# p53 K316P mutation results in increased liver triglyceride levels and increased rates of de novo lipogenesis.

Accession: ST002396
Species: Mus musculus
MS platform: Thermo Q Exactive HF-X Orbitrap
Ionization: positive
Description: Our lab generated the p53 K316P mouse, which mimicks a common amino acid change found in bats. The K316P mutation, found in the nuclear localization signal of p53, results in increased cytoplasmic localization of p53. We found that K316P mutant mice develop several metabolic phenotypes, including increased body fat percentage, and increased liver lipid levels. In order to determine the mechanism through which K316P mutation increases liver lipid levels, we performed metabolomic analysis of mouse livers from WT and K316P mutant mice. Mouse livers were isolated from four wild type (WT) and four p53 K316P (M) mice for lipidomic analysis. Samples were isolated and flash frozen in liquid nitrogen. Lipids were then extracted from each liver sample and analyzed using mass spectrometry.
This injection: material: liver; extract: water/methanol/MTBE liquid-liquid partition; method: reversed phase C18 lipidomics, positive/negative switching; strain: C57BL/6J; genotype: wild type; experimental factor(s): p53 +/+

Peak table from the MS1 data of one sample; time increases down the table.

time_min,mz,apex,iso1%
11.47,794.565,1.1e7,49
11.47,309.327,7.7e6,-
11.47,589.519,7.2e6,40
11.47,281.296,7.0e6,-
11.47,389.306,5.9e6,28
11.47,853.680,5.1e6,-
11.47,888.646,4.5e6,62
11.47,624.557,4.3e6,52
11.47,844.619,4.2e6,49
11.47,1552.170,3.7e6,96
11.47,719.560,3.7e6,-
11.47,697.577,3.2e6,-
11.47,816.549,3.0e6,-
11.47,327.290,2.9e6,-
11.47,327.337,2.6e6,-
11.47,1576.168,2.5e6,-
11.47,615.536,1.9e6,-
11.47,1546.168,1.9e6,-
11.47,645.488,1.8e6,-
11.47,299.306,1.7e6,-
11.47,874.627,1.5e6,-
11.47,522.598,1.2e6,-
11.47,638.656,1.2e6,-
11.47,904.693,8.5e5,-
11.49,850.670,1.8e7,56
11.49,916.680,1.1e7,71
11.49,639.572,8.3e6,50
11.49,655.529,2.6e6,66
11.49,392.293,2.3e6,-
11.49,1296.367,2.3e6,-
11.49,679.568,1.4e6,-
11.49,830.567,1.3e6,-
11.51,761.653,2.5e7,50
11.51,813.685,1.7e7,49
11.51,783.637,6.5e6,-
11.51,835.667,4.1e6,46
11.51,872.651,3.0e6,51
11.51,764.575,1.9e6,-
11.51,329.168,1.6e6,-
11.51,768.590,1.4e6,-
11.51,757.558,1.0e6,-
11.51,678.567,9.1e5,-
11.54,876.686,1.2e7,54
11.54,827.664,1.0e7,-
11.54,1197.798,4.4e6,94
11.54,854.663,3.6e6,80
11.54,563.444,3.4e6,-
11.54,628.565,3.1e6,-
11.54,523.452,3.1e6,-
11.54,541.462,2.9e6,-
11.54,588.574,2.3e6,-
11.54,612.594,1.3e6,-
11.54,620.598,1.2e6,-
11.54,848.721,1.1e6,-
11.54,834.527,8.9e5,-
11.54,850.569,7.1e5,-
11.56,1506.904,2.7e7,84
11.56,1466.911,1.2e7,87
11.56,846.636,9.2e6,-
11.56,736.562,8.4e6,47
11.56,912.647,4.8e6,-
11.56,1501.949,3.5e6,91
11.56,666.590,1.8e6,-
11.56,660.592,1.3e6,-
11.58,828.648,2.1e7,49
11.58,770.604,1.0e7,50
11.58,1171.783,7.2e6,78
11.58,625.519,4.0e6,-
11.58,654.581,3.3e6,-
11.58,755.644,3.2e6,-
11.58,614.588,3.0e6,-
11.58,1263.831,2.0e6,87
11.58,714.578,1.6e6,-
11.58,851.633,1.3e6,-
11.58,241.236,8.5e5,-
11.60,751.564,1.6e7,58
11.60,806.607,1.3e7,58
11.60,545.509,7.4e6,-
11.60,767.539,7.2e6,-
11.60,1265.846,5.1e6,77
11.60,632.635,5.0e6,52
11.60,562.556,5.0e6,39
11.60,799.604,4.9e6,-
11.60,1281.843,4.8e6,78
11.60,794.688,4.3e6,-
11.60,794.643,4.1e6,-
11.60,688.708,4.0e6,-
11.60,602.549,3.6e6,-
11.60,1149.799,3.3e6,78
11.60,750.559,2.5e6,-
11.60,1287.832,2.1e6,-
11.60,703.548,1.6e6,-
11.60,829.593,1.3e6,-
11.60,749.550,1.3e6,-
11.60,841.581,9.0e5,-
11.63,564.645,1.7e7,41
11.63,287.237,1.4e7,22
11.63,269.227,1.0e7,20
11.63,729.582,9.8e6,-
11.63,666.640,7.1e6,-
